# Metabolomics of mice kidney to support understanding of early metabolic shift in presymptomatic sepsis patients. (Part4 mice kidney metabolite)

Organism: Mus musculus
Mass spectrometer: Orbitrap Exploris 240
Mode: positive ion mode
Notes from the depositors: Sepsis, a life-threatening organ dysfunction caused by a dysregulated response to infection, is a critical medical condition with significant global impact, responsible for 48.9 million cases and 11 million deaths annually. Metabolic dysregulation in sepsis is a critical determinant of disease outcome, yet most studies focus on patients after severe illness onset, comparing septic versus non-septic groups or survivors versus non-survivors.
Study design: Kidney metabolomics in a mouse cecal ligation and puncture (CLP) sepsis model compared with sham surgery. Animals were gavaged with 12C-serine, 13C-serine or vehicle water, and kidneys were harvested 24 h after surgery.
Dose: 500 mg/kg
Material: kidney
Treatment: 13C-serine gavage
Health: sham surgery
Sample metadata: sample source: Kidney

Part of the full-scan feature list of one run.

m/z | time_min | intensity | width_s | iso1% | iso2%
360.213 | 6.70 | 4.5e5 | 2 | - | -
172.097 | 6.70 | 4.0e5 | 3 | - | -
185.128 | 6.70 | 4.0e5 | 5 | - | -
630.360 | 6.70 | 4.0e5 | 3 | - | -
605.853 | 6.70 | 3.3e5 | 3 | 53 | -
716.399 | 6.70 | 2.8e5 | 3 | - | -
264.142 | 6.70 | 2.5e5 | 5 | - | -
223.154 | 6.70 | 2.3e5 | 11 | - | -
727.632 | 6.70 | 2.1e5 | 5 | - | -
416.229 | 6.70 | 1.6e5 | 4 | - | -
594.312 | 6.71 | 1.6e6 | 3 | 51 | -
674.051 | 6.71 | 1.1e6 | 3 | 133 | -
332.218 | 6.71 | 8.8e5 | 2 | - | -
397.112 | 6.71 | 8.6e5 | 3 | - | -
804.414 | 6.71 | 8.2e5 | 3 | 63 | -
804.664 | 6.71 | 7.2e5 | 3 | - | -
226.081 | 6.71 | 6.9e5 | 3 | - | -
783.737 | 6.71 | 5.3e5 | 3 | 107 | -
506.040 | 6.71 | 5.3e5 | 3 | - | -
599.652 | 6.71 | 5.0e5 | 3 | 147 | -
588.306 | 6.71 | 4.8e5 | 3 | - | -
207.057 | 6.71 | 4.1e5 | 3 | - | -
804.164 | 6.71 | 3.9e5 | 3 | 66 | -
588.055 | 6.71 | 3.8e5 | 3 | 107 | -
596.039 | 6.71 | 3.7e5 | 3 | - | -
596.290 | 6.71 | 3.4e5 | 3 | - | -
894.206 | 6.71 | 3.3e5 | 3 | - | -
460.277 | 6.71 | 2.4e5 | 3 | - | -
549.310 | 6.71 | 2.4e5 | 3 | - | -
482.258 | 6.71 | 2.0e5 | 3 | - | -
165.091 | 6.71 | 2.0e5 | 5 | - | -
695.919 | 6.72 | 1.2e6 | 3 | 132 | -
670.912 | 6.72 | 9.0e5 | 3 | 52 | -
586.314 | 6.72 | 7.5e5 | 3 | - | -
586.063 | 6.72 | 6.9e5 | 3 | - | -
781.082 | 6.72 | 6.2e5 | 3 | 100 | -
927.890 | 6.72 | 5.7e5 | 3 | 84 | -
336.138 | 6.72 | 5.0e5 | 3 | - | -
505.790 | 6.72 | 4.6e5 | 3 | 86 | -
670.657 | 6.72 | 4.6e5 | 3 | 119 | -
627.346 | 6.72 | 4.0e5 | 4 | 70 | -
412.210 | 6.72 | 4.0e5 | 3 | - | -
481.295 | 6.72 | 3.7e5 | 3 | - | -
557.137 | 6.72 | 3.1e5 | 3 | - | -
375.203 | 6.72 | 3.0e5 | 5 | - | -
627.095 | 6.72 | 2.3e5 | 3 | 113 | -
622.344 | 6.72 | 2.0e5 | 3 | - | -
360.196 | 6.72 | 2.0e5 | 3 | - | -
731.933 | 6.72 | 1.9e5 | 3 | - | -
484.315 | 6.72 | 1.8e5 | 5 | - | -
747.400 | 6.72 | 1.7e5 | 6 | - | -
537.303 | 6.72 | 1.6e5 | 3 | - | -
275.160 | 6.73 | 1.6e6 | 3 | - | -
269.147 | 6.73 | 1.2e6 | 3 | - | -
504.310 | 6.73 | 1.2e6 | 3 | 53 | -
297.142 | 6.73 | 8.2e5 | 5 | - | -
336.542 | 6.73 | 7.8e5 | 3 | - | -
723.805 | 6.73 | 7.4e5 | 3 | - | -
723.604 | 6.73 | 5.7e5 | 3 | - | -
309.181 | 6.73 | 5.7e5 | 4 | - | -
559.344 | 6.73 | 5.1e5 | 3 | 82 | -
724.005 | 6.73 | 4.8e5 | 3 | - | -
591.810 | 6.73 | 4.4e5 | 3 | 64 | -
393.756 | 6.73 | 3.7e5 | 3 | 60 | -
723.404 | 6.73 | 3.6e5 | 3 | 57 | -
703.049 | 6.73 | 3.5e5 | 4 | 87 | -
73.065 | 6.73 | 3.2e5 | 5 | - | -
904.253 | 6.73 | 2.8e5 | 3 | - | -
735.438 | 6.73 | 2.1e5 | 4 | - | -
541.295 | 6.73 | 2.0e5 | 3 | - | -
394.197 | 6.73 | 1.6e5 | 4 | - | -
679.757 | 6.74 | 1.2e6 | 3 | 115 | -
510.070 | 6.74 | 7.9e5 | 3 | 64 | -
510.320 | 6.74 | 7.6e5 | 3 | - | -
357.215 | 6.74 | 7.2e5 | 3 | - | -
407.265 | 6.74 | 4.9e5 | 3 | - | -
186.149 | 6.74 | 4.5e5 | 3 | - | -
687.404 | 6.74 | 4.3e5 | 3 | - | -
735.687 | 6.74 | 4.1e5 | 3 | - | -
730.398 | 6.74 | 3.8e5 | 3 | - | -
649.360 | 6.74 | 3.5e5 | 3 | - | -
548.303 | 6.74 | 3.3e5 | 3 | - | -
684.402 | 6.74 | 2.8e5 | 3 | - | -
833.463 | 6.74 | 2.7e5 | 3 | - | -
578.339 | 6.74 | 2.6e5 | 5 | - | -
378.204 | 6.74 | 2.0e5 | 3 | - | -
633.367 | 6.74 | 2.0e5 | 5 | - | -
261.145 | 6.75 | 8.6e5 | 3 | - | -
713.423 | 6.75 | 5.5e5 | 3 | - | -
646.536 | 6.75 | 4.2e5 | 3 | - | -
285.124 | 6.75 | 4.2e5 | 3 | - | -
206.154 | 6.75 | 4.1e5 | 3 | - | -
699.674 | 6.75 | 3.9e5 | 3 | - | -
699.924 | 6.75 | 3.8e5 | 3 | - | -
807.917 | 6.75 | 3.5e5 | 2 | 88 | -
808.169 | 6.75 | 3.4e5 | 3 | - | -
593.667 | 6.75 | 3.2e5 | 3 | 117 | -
123.117 | 6.75 | 2.9e5 | 3 | - | -
524.830 | 6.75 | 2.8e5 | 3 | 70 | -
765.172 | 6.75 | 2.7e5 | 3 | - | -
639.345 | 6.75 | 2.5e5 | 5 | - | -
744.397 | 6.75 | 2.5e5 | 3 | - | -
698.057 | 6.75 | 2.4e5 | 3 | - | -
107.085 | 6.75 | 2.3e5 | 5 | - | -
366.202 | 6.75 | 2.2e5 | 4 | - | -
143.107 | 6.75 | 2.1e5 | 21 | - | -
684.432 | 6.75 | 2.1e5 | 3 | 85 | -
273.121 | 6.76 | 1.2e6 | 3 | - | -
180.102 | 6.76 | 9.7e5 | 3 | - | -
662.884 | 6.76 | 7.0e5 | 3 | 77 | -
708.763 | 6.76 | 6.2e5 | 3 | - | -
588.018 | 6.76 | 6.0e5 | 3 | 84 | -
499.804 | 6.76 | 5.7e5 | 3 | - | -
597.837 | 6.76 | 5.2e5 | 3 | 66 | -
600.316 | 6.76 | 5.1e5 | 3 | - | -
132.102 | 6.76 | 5.0e5 | 3 | - | -
588.996 | 6.76 | 4.1e5 | 3 | 107 | -
340.260 | 6.76 | 4.1e5 | 3 | - | -
380.218 | 6.76 | 4.0e5 | 3 | - | -
885.452 | 6.76 | 3.4e5 | 3 | - | -
885.702 | 6.76 | 3.1e5 | 3 | - | -
764.918 | 6.76 | 3.1e5 | 4 | - | -
630.580 | 6.76 | 3.0e5 | 3 | - | -
402.200 | 6.76 | 2.9e5 | 3 | - | -
310.150 | 6.76 | 2.5e5 | 5 | - | -
405.215 | 6.76 | 2.0e5 | 4 | - | -
86.096 | 6.77 | 8.3e5 | 3 | - | -
606.315 | 6.77 | 6.6e5 | 3 | - | -
578.852 | 6.77 | 5.1e5 | 3 | 62 | -
190.086 | 6.77 | 4.1e5 | 11 | - | -
800.431 | 6.77 | 2.9e5 | 4 | - | -
550.830 | 6.77 | 2.5e5 | 3 | - | -
767.294 | 6.77 | 2.2e5 | 4 | - | -
166.086 | 6.77 | 2.1e5 | 3 | - | -
117.091 | 6.77 | 2.1e5 | 7 | - | -
581.327 | 6.77 | 2.0e5 | 5 | - | -
293.123 | 6.77 | 1.7e5 | 3 | - | -
538.249 | 6.78 | 6.6e5 | 3 | - | -
275.113 | 6.78 | 6.0e5 | 6 | - | -
488.254 | 6.78 | 5.5e5 | 3 | - | -
516.267 | 6.78 | 5.4e5 | 3 | - | -
796.768 | 6.78 | 5.2e5 | 3 | - | -
303.132 | 6.78 | 5.1e5 | 3 | - | -
604.846 | 6.78 | 5.0e5 | 3 | 75 | -
421.245 | 6.78 | 4.2e5 | 3 | - | -
384.190 | 6.78 | 3.9e5 | 3 | - | -
723.676 | 6.78 | 3.5e5 | 3 | - | -
787.433 | 6.78 | 3.3e5 | 3 | - | -
233.102 | 6.78 | 3.3e5 | 5 | - | -
315.105 | 6.78 | 3.3e5 | 5 | - | -
797.103 | 6.78 | 3.1e5 | 2 | - | -
785.436 | 6.78 | 2.9e5 | 4 | - | -
443.227 | 6.78 | 2.8e5 | 4 | - | -
688.873 | 6.78 | 2.3e5 | 3 | - | -
752.404 | 6.78 | 2.3e5 | 3 | - | -
737.363 | 6.78 | 2.3e5 | 3 | - | -
660.886 | 6.78 | 2.3e5 | 3 | - | -
785.183 | 6.78 | 2.0e5 | 5 | - | -
762.780 | 6.80 | 9.8e5 | 3 | 120 | -
572.815 | 6.80 | 8.9e5 | 3 | 60 | -
572.587 | 6.80 | 8.1e5 | 2 | - | -
530.331 | 6.80 | 7.8e5 | 3 | - | -
694.914 | 6.80 | 6.3e5 | 3 | 57 | -
572.338 | 6.80 | 5.5e5 | 3 | 81 | -
694.664 | 6.80 | 4.0e5 | 3 | 134 | -
565.013 | 6.80 | 3.6e5 | 3 | - | -
663.902 | 6.80 | 2.9e5 | 3 | - | -
589.825 | 6.80 | 2.8e5 | 5 | 78 | -
710.666 | 6.80 | 2.3e5 | 3 | 131 | -
723.177 | 6.80 | 1.9e5 | 3 | - | -
227.128 | 6.80 | 1.7e5 | 3 | - | -
542.786 | 6.81 | 1.3e6 | 3 | 53 | -
423.258 | 6.81 | 8.0e5 | 3 | - | -
193.143 | 6.81 | 3.9e5 | 7 | - | -
394.234 | 6.81 | 3.1e5 | 3 | - | -
691.722 | 6.81 | 2.9e5 | 3 | - | -
666.863 | 6.81 | 2.3e5 | 3 | - | -
714.735 | 6.81 | 2.3e5 | 3 | 106 | -
759.939 | 6.81 | 2.1e5 | 3 | - | -
215.125 | 6.81 | 1.7e5 | 3 | - | -
199.144 | 6.82 | 6.3e5 | 3 | - | -
472.765 | 6.82 | 5.7e5 | 3 | - | -
316.212 | 6.82 | 5.6e5 | 3 | - | -
594.315 | 6.82 | 5.4e5 | 3 | 86 | -
299.140 | 6.82 | 5.1e5 | 3 | - | -
533.314 | 6.82 | 4.8e5 | 2 | - | -
820.107 | 6.82 | 3.0e5 | 4 | 98 | -
521.970 | 6.82 | 3.0e5 | 3 | 87 | -
340.163 | 6.82 | 2.8e5 | 3 | - | -
839.474 | 6.83 | 1.3e6 | 3 | 87 | -
557.335 | 6.83 | 6.0e5 | 3 | - | -
670.859 | 6.83 | 4.6e5 | 2 | - | -
818.420 | 6.83 | 3.7e5 | 3 | - | -
670.610 | 6.83 | 3.4e5 | 3 | - | -
541.820 | 6.83 | 2.0e5 | 5 | - | -
395.226 | 6.83 | 1.6e5 | 3 | - | -
696.797 | 6.84 | 1.7e6 | 3 | - | -
696.596 | 6.84 | 1.5e6 | 3 | - | -
696.997 | 6.84 | 1.3e6 | 3 | - | -
608.386 | 6.84 | 1.2e6 | 3 | - | -
870.494 | 6.84 | 1.0e6 | 3 | - | -
870.744 | 6.84 | 1.0e6 | 3 | - | -
697.198 | 6.84 | 9.6e5 | 2 | - | -
249.127 | 6.84 | 9.6e5 | 3 | - | -
696.397 | 6.84 | 9.1e5 | 3 | - | -
673.791 | 6.84 | 9.1e5 | 3 | - | -
580.832 | 6.84 | 8.7e5 | 3 | - | -
673.589 | 6.84 | 8.1e5 | 3 | - | -
316.223 | 6.84 | 7.2e5 | 3 | - | -
673.391 | 6.84 | 7.0e5 | 3 | - | -
841.735 | 6.84 | 6.9e5 | 3 | 60 | -
580.999 | 6.84 | 5.9e5 | 3 | - | -
673.992 | 6.84 | 5.6e5 | 3 | - | -
561.494 | 6.84 | 5.4e5 | 3 | - | -
338.205 | 6.84 | 4.8e5 | 2 | - | -
433.248 | 6.84 | 4.4e5 | 3 | - | -
719.147 | 6.84 | 4.2e5 | 3 | - | -
803.445 | 6.84 | 3.7e5 | 3 | - | -
803.588 | 6.84 | 2.8e5 | 3 | - | -
153.091 | 6.84 | 2.7e5 | 8 | - | -
803.732 | 6.84 | 2.3e5 | 3 | - | -
474.282 | 6.85 | 7.7e5 | 3 | - | -
188.128 | 6.85 | 6.2e5 | 3 | - | -
870.243 | 6.85 | 5.0e5 | 3 | - | -
792.747 | 6.85 | 5.0e5 | 3 | 130 | -
719.397 | 6.85 | 4.8e5 | 4 | - | -
302.208 | 6.85 | 4.5e5 | 3 | - | -
498.832 | 6.85 | 4.3e5 | 3 | 54 | -
762.744 | 6.85 | 3.6e5 | 3 | 162 | -
232.154 | 6.85 | 2.6e5 | 3 | - | -
152.107 | 6.85 | 2.5e5 | 4 | - | -
697.786 | 6.85 | 2.1e5 | 3 | - | -
884.474 | 6.85 | 2.1e5 | 5 | - | -
360.250 | 6.85 | 1.9e5 | 6 | - | -
317.126 | 6.85 | 1.8e5 | 3 | - | -
791.702 | 6.85 | 1.8e5 | 3 | - | -
125.096 | 6.85 | 1.8e5 | 19 | - | -
668.113 | 6.86 | 1.4e6 | 3 | 67 | -
667.862 | 6.86 | 1.1e6 | 3 | 123 | -
290.150 | 6.86 | 9.7e5 | 3 | - | -
795.066 | 6.86 | 8.0e5 | 3 | - | -
387.261 | 6.86 | 7.1e5 | 3 | - | -
794.941 | 6.86 | 4.3e5 | 3 | - | -
795.194 | 6.86 | 3.7e5 | 3 | - | -
559.317 | 6.86 | 3.6e5 | 3 | - | -
403.255 | 6.86 | 2.7e5 | 7 | - | -
141.091 | 6.86 | 1.6e5 | 6 | - | -
684.386 | 6.87 | 1.1e6 | 3 | 59 | -
350.207 | 6.87 | 1.1e6 | 5 | - | -
226.141 | 6.87 | 1.0e6 | 4 | - | -
155.107 | 6.87 | 1.0e6 | 4 | - | -
342.239 | 6.87 | 8.6e5 | 3 | - | -
479.774 | 6.87 | 7.3e5 | 3 | - | -
656.691 | 6.87 | 7.0e5 | 2 | 112 | -
683.381 | 6.87 | 6.5e5 | 3 | - | -
372.189 | 6.87 | 6.3e5 | 5 | - | -
514.335 | 6.87 | 5.5e5 | 3 | - | -
811.749 | 6.87 | 5.3e5 | 3 | 98 | -
890.146 | 6.87 | 4.8e5 | 3 | 152 | -
173.117 | 6.87 | 4.3e5 | 4 | - | -
571.356 | 6.87 | 3.4e5 | 3 | - | -
417.271 | 6.87 | 2.9e5 | 5 | - | -
84.960 | 6.87 | 2.3e5 | 93 | - | -
690.360 | 6.87 | 1.9e5 | 3 | - | -
387.297 | 6.88 | 9.6e5 | 3 | - | -
86.096 | 6.88 | 8.8e5 | 5 | - | -
652.412 | 6.88 | 8.2e5 | 3 | - | -
132.102 | 6.88 | 7.6e5 | 5 | - | -
781.324 | 6.88 | 5.8e5 | 3 | - | -
806.928 | 6.88 | 5.6e5 | 6 | 68 | -
580.305 | 6.88 | 4.8e5 | 3 | - | -
721.057 | 6.88 | 4.4e5 | 3 | 79 | -
413.276 | 6.88 | 4.4e5 | 4 | - | -
645.744 | 6.88 | 4.1e5 | 3 | - | -
645.945 | 6.88 | 4.1e5 | 4 | - | -
765.762 | 6.88 | 4.0e5 | 3 | - | -
806.677 | 6.88 | 4.0e5 | 4 | 139 | -
625.092 | 6.88 | 3.7e5 | 3 | - | -
109.101 | 6.88 | 3.7e5 | 9 | - | -
523.350 | 6.88 | 3.2e5 | 4 | - | -
645.543 | 6.88 | 3.1e5 | 3 | - | -
781.102 | 6.88 | 3.0e5 | 3 | 144 | -
736.124 | 6.88 | 2.9e5 | 3 | - | -
736.268 | 6.88 | 2.8e5 | 3 | - | -
646.145 | 6.88 | 2.6e5 | 3 | - | -
409.279 | 6.88 | 1.9e5 | 3 | - | -
858.642 | 6.88 | 1.6e5 | 3 | - | -
571.319 | 6.90 | 1.3e6 | 3 | - | -
733.188 | 6.90 | 1.1e6 | 3 | - | -
732.937 | 6.90 | 1.0e6 | 3 | - | -
761.089 | 6.90 | 1.0e6 | 3 | 123 | -
521.289 | 6.90 | 9.8e5 | 3 | - | -
571.068 | 6.90 | 7.6e5 | 3 | 99 | -
695.370 | 6.90 | 7.6e5 | 3 | 123 | -
703.389 | 6.90 | 5.9e5 | 4 | - | -
373.245 | 6.90 | 5.6e5 | 5 | - | -
847.692 | 6.90 | 5.2e5 | 3 | 58 | -
707.425 | 6.90 | 5.2e5 | 4 | - | -
707.675 | 6.90 | 5.0e5 | 3 | - | -
359.229 | 6.90 | 4.4e5 | 6 | - | -
678.356 | 6.90 | 3.9e5 | 4 | - | -
582.995 | 6.90 | 3.3e5 | 3 | 64 | -
878.987 | 6.90 | 3.2e5 | 3 | - | -
571.820 | 6.90 | 2.9e5 | 3 | - | -
809.752 | 6.90 | 2.6e5 | 3 | - | -
833.122 | 6.90 | 2.5e5 | 4 | - | -
720.387 | 6.90 | 2.2e5 | 6 | - | -
878.736 | 6.90 | 2.0e5 | 4 | - | -
678.156 | 6.90 | 1.9e5 | 3 | - | -
200.128 | 6.91 | 1.3e6 | 3 | - | -
763.441 | 6.91 | 7.8e5 | 3 | - | -
389.219 | 6.91 | 6.7e5 | 3 | - | -
762.942 | 6.91 | 4.5e5 | 5 | - | -
411.200 | 6.91 | 4.5e5 | 4 | - | -
819.439 | 6.91 | 4.1e5 | 5 | - | -
678.557 | 6.91 | 3.8e5 | 4 | - | -
472.256 | 6.91 | 3.7e5 | 5 | - | -
140.107 | 6.91 | 3.4e5 | 3 | - | -
95.085 | 6.91 | 3.1e5 | 8 | - | -
779.874 | 6.91 | 3.0e5 | 3 | - | -
703.190 | 6.91 | 3.0e5 | 4 | - | -
762.427 | 6.91 | 1.7e5 | 5 | - | -
836.425 | 6.92 | 7.1e5 | 3 | 136 | -
456.282 | 6.92 | 6.2e5 | 2 | - | -
331.163 | 6.92 | 6.0e5 | 4 | - | -
415.304 | 6.92 | 5.7e5 | 4 | - | -
348.723 | 6.92 | 4.0e5 | 3 | - | -
357.236 | 6.92 | 3.2e5 | 3 | - | -
795.107 | 6.92 | 3.1e5 | 3 | - | -
858.949 | 6.92 | 2.4e5 | 3 | - | -
185.165 | 6.92 | 2.3e5 | 3 | - | -
703.588 | 6.92 | 1.8e5 | 4 | - | -
686.722 | 6.93 | 1.1e6 | 3 | 118 | -
650.349 | 6.93 | 1.1e6 | 3 | - | -
628.367 | 6.93 | 8.9e5 | 3 | - | -
696.438 | 6.93 | 5.7e5 | 3 | - | -
72.081 | 6.93 | 5.2e5 | 4 | - | -
173.081 | 6.93 | 5.0e5 | 3 | - | -
213.160 | 6.93 | 4.4e5 | 4 | - | -
874.470 | 6.93 | 3.9e5 | 7 | 79 | -
407.229 | 6.93 | 3.7e5 | 4 | - | -
283.142 | 6.93 | 3.5e5 | 3 | - | -
234.134 | 6.93 | 3.5e5 | 3 | - | -
624.351 | 6.93 | 3.3e5 | 4 | - | -
753.908 | 6.93 | 2.9e5 | 7 | 88 | -
712.389 | 6.93 | 2.6e5 | 9 | - | -
792.417 | 6.93 | 2.1e5 | 3 | - | -
717.149 | 6.93 | 1.8e5 | 3 | - | -
619.578 | 6.94 | 7.8e5 | 3 | - | -
831.794 | 6.94 | 6.9e5 | 3 | 78 | -
578.377 | 6.94 | 6.1e5 | 3 | - | -
619.328 | 6.94 | 4.8e5 | 3 | - | -
747.610 | 6.94 | 4.0e5 | 3 | - | -
340.163 | 6.94 | 3.7e5 | 3 | - | -
753.656 | 6.94 | 2.9e5 | 3 | - | -
374.229 | 6.94 | 2.4e5 | 5 | - | -
360.213 | 6.94 | 2.2e5 | 3 | - | -
662.857 | 6.95 | 1.3e6 | 3 | 72 | -
276.181 | 6.95 | 1.0e6 | 3 | - | -
639.364 | 6.95 | 9.0e5 | 3 | 120 | -
435.260 | 6.95 | 6.5e5 | 3 | - | -
740.747 | 6.95 | 6.4e5 | 3 | - | -
343.165 | 6.95 | 6.0e5 | 3 | - | -
613.742 | 6.95 | 4.3e5 | 3 | - | -
613.943 | 6.95 | 3.9e5 | 3 | - | -
766.927 | 6.95 | 3.7e5 | 3 | 99 | -
767.176 | 6.95 | 3.4e5 | 3 | - | -
751.393 | 6.95 | 2.7e5 | 6 | - | -
408.251 | 6.95 | 2.5e5 | 7 | - | -
379.249 | 6.96 | 5.4e5 | 3 | - | -
770.927 | 6.96 | 4.9e5 | 3 | - | -
294.179 | 6.96 | 4.2e5 | 3 | - | -
734.911 | 6.96 | 3.8e5 | 4 | 48 | -
498.804 | 6.96 | 3.8e5 | 5 | 79 | -
227.175 | 6.96 | 3.8e5 | 3 | - | -
735.160 | 6.96 | 2.8e5 | 3 | - | -
841.435 | 6.96 | 2.3e5 | 3 | - | -
301.153 | 6.97 | 1.0e6 | 4 | - | -
180.102 | 6.97 | 5.0e5 | 2 | - | -
933.465 | 6.97 | 4.2e5 | 3 | - | -
728.781 | 6.97 | 3.4e5 | 3 | - | -
547.088 | 6.97 | 3.4e5 | 3 | - | -
115.075 | 6.97 | 2.6e5 | 3 | - | -
562.344 | 6.97 | 2.3e5 | 3 | - | -
745.399 | 6.97 | 2.1e5 | 4 | - | -
933.643 | 6.97 | 2.1e5 | 3 | - | -
719.426 | 6.98 | 1.1e6 | 3 | 71 | -
437.274 | 6.98 | 7.2e5 | 3 | - | -
401.262 | 6.98 | 6.5e5 | 3 | - | -
933.407 | 6.98 | 6.5e5 | 3 | - | -
933.523 | 6.98 | 4.5e5 | 4 | - | -
933.287 | 6.98 | 4.3e5 | 3 | - | -
346.234 | 6.98 | 4.1e5 | 5 | - | -
933.346 | 6.98 | 3.7e5 | 5 | - | -
589.983 | 6.98 | 2.5e5 | 3 | 116 | -
712.726 | 6.98 | 1.9e5 | 3 | - | -
500.263 | 6.98 | 1.6e5 | 3 | - | -
901.928 | 6.99 | 6.3e5 | 3 | - | -
780.227 | 6.99 | 4.4e5 | 3 | - | -
763.673 | 6.99 | 3.1e5 | 4 | 54 | -
